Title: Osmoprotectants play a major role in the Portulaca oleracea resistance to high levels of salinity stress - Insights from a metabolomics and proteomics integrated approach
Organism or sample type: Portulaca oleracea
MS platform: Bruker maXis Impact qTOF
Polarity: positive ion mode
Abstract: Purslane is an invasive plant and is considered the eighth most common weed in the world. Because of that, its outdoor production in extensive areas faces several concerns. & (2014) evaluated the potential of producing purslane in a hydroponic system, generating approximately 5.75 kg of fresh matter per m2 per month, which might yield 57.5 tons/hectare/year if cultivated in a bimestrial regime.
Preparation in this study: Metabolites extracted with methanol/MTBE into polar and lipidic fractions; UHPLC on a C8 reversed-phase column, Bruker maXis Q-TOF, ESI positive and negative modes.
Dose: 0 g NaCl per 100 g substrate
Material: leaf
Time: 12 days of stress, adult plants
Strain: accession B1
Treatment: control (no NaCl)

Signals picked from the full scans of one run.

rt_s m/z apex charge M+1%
46 528.9 3.4e3 - -
46 247.0 3.3e3 - -
46 334.0 3.3e3 - -
47 127.0 3.6e5 1 13
47 147.1 1.8e5 1 13
47 259.0 1.4e5 1 30
47 88.0 1.1e5 - -
47 163.0 8.3e4 1 16
47 88.5 6.2e4 - -
47 205.1 4.7e4 1 23
47 207.1 3.4e4 1 21
47 130.0 1.1e4 - -
47 100.0 9.3e3 - -
47 245.0 8.6e3 1 25
47 289.0 6.6e3 - -
47 83.0 5.5e3 - -
47 302.1 5.1e3 - -
47 111.0 5.0e3 - -
47 175.1 4.5e3 - -
47 444.0 4.0e3 - -
47 111.1 3.5e3 - -
47 544.9 3.2e3 1 55
47 292.0 3.1e3 - -
47 105.0 3.1e4 1 6
47 89.0 2.3e4 - -
47 80.5 1.8e4 - -
47 102.6 3.5e3 - -
47 133.0 3.3e3 - -
48 81.0 4.5e3 - -
48 99.0 1.5e4 - -
48 159.0 3.6e3 - -
50 320.9 1.3e4 1 22
50 322.9 4.5e3 - -
50 236.9 3.8e3 - -
51 290.8 1.1e4 - -
51 122.9 8.9e3 - -
51 274.9 7.4e3 - -
51 292.8 3.6e3 - -
54 249.0 3.4e3 - -
54 203.1 9.2e3 - -
54 219.0 7.3e3 - -
54 383.1 4.3e3 - -
55 134.0 2.0e4 - -
55 181.1 1.2e4 - -
55 116.0 3.1e3 - -
56 184.1 7.4e3 - -
56 104.1 4.1e4 - -
57 335.1 1.5e4 - -
57 197.0 4.5e3 - -
57 117.0 3.2e3 - -
57 99.0 8.2e4 - -
58 141.1 4.7e3 - -
58 261.0 1.3e4 - -
58 279.0 8.5e3 - -
58 225.0 3.8e3 - -
59 195.1 1.9e4 - -
59 258.1 4.2e3 - -
59 130.0 1.1e4 - -
59 102.1 4.3e3 - -
59 429.9 3.2e3 - -
59 148.1 2.8e4 1 6
59 193.1 9.3e3 - -
59 293.1 6.1e3 - -
59 84.0 5.7e3 - -
59 325.1 5.7e3 - -
59 187.0 4.2e3 - -
59 328.1 3.3e3 - -
60 195.1 2.7e4 1 8
60 324.0 3.9e3 - -
60 109.0 1.2e4 - -
60 81.0 5.4e3 - -
60 177.1 4.2e3 - -
60 428.1 3.3e3 - -
61 127.0 2.9e4 1 8
61 325.1 1.9e4 1 17
61 198.1 1.2e4 - -
61 97.0 9.0e3 - -
61 157.0 5.0e3 - -
61 324.0 3.8e3 - -
61 180.1 2.3e4 - -
61 85.0 2.2e4 1 6
61 414.0 8.8e3 1 24
61 322.0 5.9e3 - -
61 228.1 3.5e3 - -
61 163.1 8.5e4 1 6
61 145.0 6.8e4 1 7
61 289.1 8.6e3 - -
61 122.0 5.1e3 - -
61 99.0 3.3e3 - -
62 203.1 1.0e4 - -
62 247.1 5.6e3 - -
62 175.1 3.9e3 - -
62 173.0 3.4e3 - -
63 306.0 3.2e3 - -
64 224.1 6.2e3 - -
68 138.1 1.2e4 - -
68 116.1 1.0e4 - -
68 242.1 6.1e3 - -
69 247.0 9.9e3 - -
70 189.0 2.1e4 1 12
